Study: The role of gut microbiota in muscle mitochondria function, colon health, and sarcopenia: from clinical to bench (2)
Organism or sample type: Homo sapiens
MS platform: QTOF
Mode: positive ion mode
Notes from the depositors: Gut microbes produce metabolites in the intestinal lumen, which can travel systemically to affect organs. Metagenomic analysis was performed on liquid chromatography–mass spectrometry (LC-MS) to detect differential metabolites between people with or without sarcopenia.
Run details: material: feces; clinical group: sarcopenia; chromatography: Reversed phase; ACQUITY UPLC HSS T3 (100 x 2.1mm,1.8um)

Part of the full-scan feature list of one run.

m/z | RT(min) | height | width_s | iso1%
557.380 | 9.77 | 5.2e2 | 6 | -
369.253 | 9.79 | 3.0e2 | 2 | -
295.227 | 9.80 | 3.6e2 | 10 | -
570.455 | 9.80 | 2.9e2 | 2 | -
441.336 | 9.82 | 6.7e2 | 17 | -
207.158 | 9.82 | 3.9e2 | 4 | -
335.218 | 9.82 | 3.1e2 | 2 | -
349.273 | 9.82 | 9.5e2 | 6 | -
411.362 | 9.82 | 6.6e2 | 4 | -
457.330 | 9.82 | 3.4e2 | 3 | -
149.096 | 9.82 | 3.4e2 | 5 | -
475.341 | 9.83 | 6.0e2 | 6 | -
158.964 | 9.83 | 4.3e2 | 69 | -
639.386 | 9.83 | 3.9e2 | 2 | -
165.090 | 9.83 | 3.4e2 | 8 | -
323.256 | 9.84 | 5.4e2 | 2 | -
639.484 | 9.84 | 3.8e2 | 2 | -
485.322 | 9.84 | 3.6e2 | 30 | -
499.338 | 9.84 | 2.8e2 | 11 | -
427.244 | 9.85 | 5.7e2 | 4 | -
645.502 | 9.85 | 5.1e2 | 3 | -
265.252 | 9.85 | 4.9e2 | 2 | -
372.289 | 9.85 | 4.1e2 | 2 | -
405.263 | 9.85 | 3.5e2 | 5 | -
428.362 | 9.85 | 3.1e2 | 5 | -
459.346 | 9.87 | 8.9e2 | 12 | -
369.348 | 9.87 | 3.7e2 | 2 | -
446.371 | 9.87 | 2.7e2 | 3 | -
350.276 | 9.87 | 3.3e2 | 5 | -
427.356 | 9.88 | 8.5e2 | 8 | -
570.915 | 9.88 | 2.5e2 | 7 | -
614.481 | 9.88 | 2.5e2 | 6 | -
429.372 | 9.89 | 5.8e2 | 8 | -
228.129 | 9.89 | 5.4e2 | 19 | -
485.359 | 9.89 | 3.3e2 | 8 | -
596.385 | 9.90 | 2.8e2 | 8 | -
529.349 | 9.91 | 2.8e2 | 3 | -
455.314 | 9.92 | 9.4e2 | 3 | -
436.339 | 9.92 | 5.6e2 | 2 | -
505.349 | 9.92 | 3.6e2 | 6 | -
531.365 | 9.92 | 7.2e2 | 5 | -
456.318 | 9.92 | 4.8e2 | 2 | -
324.289 | 9.93 | 5.1e2 | 4 | -
570.456 | 9.93 | 3.2e2 | 7 | -
559.395 | 9.94 | 3.0e2 | 3 | -
417.299 | 9.95 | 1.3e3 | 5 | 30
454.388 | 9.95 | 2.8e2 | 5 | -
229.141 | 9.96 | 4.4e2 | 13 | -
351.214 | 9.96 | 2.4e2 | 3 | -
80.948 | 9.97 | 4.1e2 | 18 | -
462.366 | 9.97 | 3.8e2 | 4 | -
412.258 | 9.97 | 2.8e2 | 2 | -
104.993 | 9.99 | 6.9e2 | 8 | -
305.245 | 9.99 | 6.0e2 | 34 | -
390.276 | 9.99 | 5.4e2 | 3 | -
688.519 | 9.99 | 5.3e2 | 7 | -
163.133 | 10.00 | 5.6e2 | 18 | -
207.158 | 10.01 | 3.7e2 | 11 | -
644.493 | 10.01 | 1.0e3 | 7 | -
310.274 | 10.01 | 2.9e2 | 3 | -
335.218 | 10.02 | 3.1e2 | 4 | -
369.348 | 10.03 | 5.4e2 | 2 | -
645.495 | 10.04 | 3.5e2 | 6 | -
600.467 | 10.06 | 1.4e3 | 7 | 31
441.261 | 10.06 | 9.9e2 | 3 | -
419.279 | 10.06 | 6.3e2 | 3 | -
438.379 | 10.06 | 2.6e2 | 5 | -
359.195 | 10.06 | 2.5e2 | 3 | -
455.334 | 10.07 | 1.0e3 | 6 | -
605.423 | 10.07 | 4.7e2 | 6 | -
561.396 | 10.08 | 7.8e2 | 6 | -
316.284 | 10.08 | 7.8e2 | 4 | -
433.330 | 10.08 | 3.3e2 | 4 | -
337.213 | 10.09 | 3.7e2 | 3 | -
407.363 | 10.10 | 4.0e2 | 2 | -
456.337 | 10.10 | 3.5e2 | 3 | -
355.280 | 10.11 | 3.1e2 | 3 | -
702.497 | 10.11 | 7.1e2 | 4 | -
663.431 | 10.12 | 5.2e2 | 3 | -
485.323 | 10.13 | 8.3e2 | 9 | -
517.369 | 10.13 | 7.8e2 | 8 | 34
473.344 | 10.14 | 1.4e3 | 7 | -
619.401 | 10.15 | 6.6e2 | 4 | -
445.331 | 10.15 | 6.0e2 | 12 | -
317.206 | 10.16 | 3.5e2 | 2 | -
614.482 | 10.16 | 3.8e2 | 12 | -
570.420 | 10.17 | 1.2e3 | 3 | 38
575.377 | 10.17 | 4.9e2 | 3 | -
239.149 | 10.17 | 3.2e2 | 3 | -
408.375 | 10.18 | 4.8e2 | 2 | -
89.060 | 10.19 | 3.8e2 | 7 | -
195.122 | 10.19 | 3.3e2 | 9 | -
570.915 | 10.19 | 2.4e2 | 3 | -
380.337 | 10.21 | 1.0e3 | 7 | -
385.292 | 10.21 | 9.2e2 | 7 | -
341.267 | 10.21 | 4.2e2 | 5 | -
80.948 | 10.21 | 4.0e2 | 14 | -
319.224 | 10.25 | 3.7e2 | 17 | -
207.159 | 10.25 | 3.1e2 | 3 | -
574.318 | 10.26 | 9.9e2 | 4 | 35
557.292 | 10.26 | 4.1e2 | 2 | -
475.342 | 10.27 | 3.6e2 | 13 | -
446.370 | 10.28 | 3.8e2 | 28 | -
158.964 | 10.29 | 3.0e2 | 2 | -
570.915 | 10.29 | 2.8e2 | 3 | -
229.141 | 10.30 | 3.6e2 | 24 | -
431.351 | 10.33 | 7.7e2 | 4 | -
447.346 | 10.33 | 5.0e2 | 3 | -
469.328 | 10.34 | 1.4e3 | 3 | 28
280.263 | 10.34 | 1.3e3 | 3 | -
429.332 | 10.34 | 9.7e2 | 5 | 39
448.354 | 10.34 | 7.4e2 | 3 | -
441.297 | 10.34 | 7.3e2 | 3 | -
420.283 | 10.38 | 6.7e2 | 14 | -
859.531 | 10.39 | 8.0e2 | 2 | -
426.274 | 10.39 | 6.9e2 | 3 | -
300.290 | 10.39 | 5.3e2 | 4 | -
560.367 | 10.39 | 3.5e2 | 5 | -
539.389 | 10.40 | 3.7e2 | 8 | -
207.158 | 10.40 | 3.4e2 | 11 | -
570.915 | 10.40 | 2.8e2 | 10 | -
421.378 | 10.40 | 2.5e2 | 2 | -
538.386 | 10.42 | 1.2e3 | 9 | -
158.963 | 10.45 | 3.4e2 | 6 | -
618.426 | 10.46 | 9.6e2 | 7 | -
599.408 | 10.46 | 5.9e2 | 15 | -
602.423 | 10.46 | 5.3e2 | 16 | -
550.256 | 10.47 | 7.1e2 | 3 | 52
223.205 | 10.47 | 6.0e2 | 4 | -
429.322 | 10.47 | 5.0e2 | 5 | -
352.321 | 10.50 | 3.0e2 | 2 | -
503.383 | 10.51 | 6.9e2 | 2 | -
525.366 | 10.51 | 4.6e2 | 2 | -
502.358 | 10.51 | 2.7e2 | 6 | -
487.372 | 10.52 | 4.9e2 | 3 | -
703.538 | 10.52 | 3.7e2 | 9 | -
455.313 | 10.52 | 3.5e2 | 7 | -
533.379 | 10.53 | 3.3e2 | 3 | -
429.371 | 10.53 | 3.1e2 | 3 | -
746.561 | 10.54 | 4.7e2 | 9 | -
485.323 | 10.54 | 4.0e2 | 7 | -
336.326 | 10.54 | 3.8e2 | 6 | -
702.534 | 10.55 | 1.0e3 | 9 | -
431.315 | 10.55 | 5.8e2 | 3 | -
377.265 | 10.55 | 5.7e2 | 2 | -
433.330 | 10.55 | 4.3e2 | 6 | -
427.303 | 10.56 | 5.7e2 | 3 | -
531.366 | 10.56 | 3.7e2 | 10 | -
559.396 | 10.56 | 2.8e2 | 2 | -
405.345 | 10.57 | 1.1e3 | 3 | -
485.359 | 10.58 | 2.6e2 | 3 | -
615.485 | 10.59 | 9.7e2 | 9 | -
475.341 | 10.60 | 4.0e2 | 8 | -
637.405 | 10.61 | 5.7e2 | 2 | -
374.303 | 10.61 | 4.7e2 | 5 | -
229.141 | 10.61 | 3.8e2 | 4 | -
460.350 | 10.61 | 3.1e2 | 8 | -
295.227 | 10.61 | 2.3e2 | 2 | -
352.321 | 10.62 | 6.3e2 | 5 | -
441.336 | 10.62 | 5.6e2 | 20 | -
663.461 | 10.62 | 4.5e2 | 11 | -
279.232 | 10.62 | 4.4e2 | 22 | -
165.091 | 10.62 | 4.1e2 | 13 | -
499.338 | 10.62 | 3.3e2 | 8 | -
319.224 | 10.62 | 3.0e2 | 5 | -
607.290 | 10.63 | 1.1e3 | 7 | 35
427.357 | 10.63 | 1.1e3 | 7 | 28
575.412 | 10.63 | 9.9e2 | 9 | -
572.462 | 10.63 | 3.3e2 | 5 | -
619.435 | 10.65 | 1.2e3 | 7 | -
570.916 | 10.65 | 2.8e2 | 6 | -
531.385 | 10.65 | 1.4e3 | 9 | -
326.305 | 10.65 | 1.1e3 | 3 | -
576.416 | 10.65 | 3.3e2 | 8 | -
559.396 | 10.67 | 2.9e2 | 3 | -
283.175 | 10.68 | 5.1e2 | 10 | -
89.060 | 10.68 | 4.2e2 | 14 | -
439.382 | 10.70 | 1.1e3 | 10 | -
660.292 | 10.70 | 8.7e2 | 13 | -
602.431 | 10.71 | 1.2e3 | 3 | 36
532.389 | 10.71 | 4.4e2 | 8 | -
540.392 | 10.71 | 4.0e2 | 11 | -
584.421 | 10.72 | 9.9e2 | 15 | -
239.149 | 10.75 | 5.0e2 | 15 | -
637.406 | 10.75 | 4.8e2 | 3 | -
585.425 | 10.75 | 4.1e2 | 13 | -
561.372 | 10.75 | 5.0e2 | 12 | -
661.294 | 10.76 | 4.0e2 | 12 | -
355.281 | 10.77 | 7.0e2 | 10 | -
377.326 | 10.79 | 7.2e2 | 9 | -
195.122 | 10.79 | 6.3e2 | 11 | -
350.326 | 10.80 | 8.3e2 | 10 | -
151.096 | 10.80 | 5.1e2 | 10 | -
333.300 | 10.80 | 3.1e2 | 4 | -
409.378 | 10.80 | 9.7e2 | 3 | -
228.129 | 10.82 | 3.0e2 | 8 | -
674.461 | 10.85 | 7.1e2 | 3 | -
559.396 | 10.85 | 2.8e2 | 4 | -
362.342 | 10.86 | 5.8e2 | 7 | -
207.158 | 10.86 | 4.3e2 | 7 | -
